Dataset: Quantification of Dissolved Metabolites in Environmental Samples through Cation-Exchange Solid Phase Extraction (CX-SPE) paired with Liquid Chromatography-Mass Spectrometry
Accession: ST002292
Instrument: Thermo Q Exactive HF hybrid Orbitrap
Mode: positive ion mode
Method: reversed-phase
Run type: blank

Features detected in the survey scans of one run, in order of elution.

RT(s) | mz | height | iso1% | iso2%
42 | 271.905 | 3.2e5 | - | -
42 | 145.097 | 2.5e5 | - | -
42 | 696.793 | 2.4e5 | - | -
42 | 182.970 | 2.3e5 | - | -
42 | 546.098 | 2.2e5 | - | -
42 | 445.947 | 2.1e5 | - | -
42 | 268.980 | 1.7e5 | - | -
42 | 372.856 | 1.5e5 | - | -
42 | 530.924 | 1.2e5 | - | -
42 | 291.908 | 1.1e5 | - | -
42 | 382.898 | 8.4e4 | - | -
42 | 142.939 | 3.3e5 | - | -
42 | 360.969 | 3.2e5 | - | -
42 | 139.112 | 1.5e5 | - | -
42 | 119.086 | 1.5e5 | - | -
42 | 160.108 | 1.3e5 | - | -
42 | 538.122 | 1.3e5 | - | -
42 | 132.077 | 1.2e5 | - | -
42 | 289.915 | 1.1e5 | - | -
42 | 165.955 | 1.1e5 | - | -
42 | 626.062 | 1.0e5 | - | -
42 | 195.013 | 9.1e4 | - | -
42 | 360.899 | 8.7e4 | - | -
42 | 245.964 | 7.1e4 | - | -
42 | 161.983 | 7.0e4 | - | -
42 | 90.092 | 6.9e4 | - | -
43 | 147.076 | 3.1e5 | - | -
43 | 337.153 | 2.6e5 | - | -
43 | 289.971 | 2.2e5 | - | -
43 | 397.019 | 1.5e5 | - | -
43 | 525.855 | 1.2e5 | - | -
43 | 541.084 | 1.2e5 | - | -
43 | 164.092 | 1.0e5 | - | -
43 | 374.948 | 9.7e4 | - | -
43 | 176.103 | 9.3e4 | - | -
43 | 610.832 | 8.4e4 | - | -
43 | 276.975 | 3.8e5 | - | -
43 | 375.038 | 3.4e5 | - | -
43 | 156.113 | 3.3e5 | - | -
43 | 199.960 | 2.6e5 | - | -
43 | 440.877 | 2.5e5 | - | -
43 | 142.996 | 1.5e5 | - | -
43 | 361.953 | 1.2e5 | - | -
43 | 142.098 | 1.0e5 | - | -
43 | 164.080 | 1.0e5 | - | -
43 | 97.076 | 9.4e4 | - | -
43 | 284.938 | 8.6e4 | - | -
43 | 267.989 | 8.1e4 | - | -
43 | 371.873 | 7.8e4 | - | -
43 | 347.903 | 7.0e4 | - | -
43 | 167.107 | 6.3e4 | - | -
43 | 115.087 | 4.6e5 | - | -
43 | 232.027 | 4.2e5 | - | -
43 | 216.095 | 4.0e5 | - | -
43 | 371.187 | 2.8e5 | - | -
43 | 226.971 | 2.4e5 | - | -
43 | 540.101 | 2.3e5 | - | -
43 | 456.106 | 2.2e5 | - | -
43 | 142.004 | 1.9e5 | - | -
43 | 133.052 | 1.8e5 | - | -
43 | 111.081 | 1.6e5 | - | -
43 | 348.899 | 1.5e5 | - | -
43 | 349.882 | 1.5e5 | - | -
43 | 535.146 | 1.2e5 | - | -
43 | 98.084 | 1.0e5 | - | -
43 | 439.116 | 1.0e5 | - | -
43 | 300.932 | 9.6e4 | - | -
43 | 187.940 | 8.6e4 | - | -
43 | 305.893 | 8.0e4 | - | -
43 | 434.860 | 8.0e4 | - | -
43 | 157.122 | 8.0e4 | - | -
43 | 390.909 | 7.9e4 | - | -
43 | 625.078 | 7.8e4 | - | -
43 | 201.918 | 7.7e4 | - | -
43 | 241.002 | 7.3e4 | - | -
43 | 155.154 | 7.1e4 | - | -
44 | 199.975 | 4.1e5 | - | -
44 | 113.035 | 3.8e5 | - | -
44 | 166.107 | 3.4e5 | - | -
44 | 91.055 | 2.6e5 | - | -
44 | 246.007 | 1.8e5 | - | -
44 | 305.931 | 1.7e5 | - | -
44 | 146.081 | 1.3e5 | - | -
44 | 193.973 | 1.1e5 | - | -
44 | 214.017 | 1.0e5 | - | -
44 | 163.962 | 1.0e5 | - | -
44 | 104.107 | 8.5e4 | - | -
44 | 187.996 | 7.1e4 | - | -
44 | 151.070 | 6.9e4 | - | -
44 | 253.969 | 6.8e4 | - | -
44 | 105.030 | 6.5e4 | - | -
44 | 166.017 | 6.3e4 | - | -
44 | 217.089 | 4.7e5 | - | -
44 | 101.950 | 3.0e5 | - | -
44 | 164.038 | 2.1e5 | - | -
44 | 95.024 | 1.5e5 | - | -
44 | 225.196 | 1.4e5 | - | -
44 | 223.013 | 1.2e5 | - | -
44 | 125.032 | 9.5e4 | - | -
44 | 201.976 | 9.2e4 | - | -
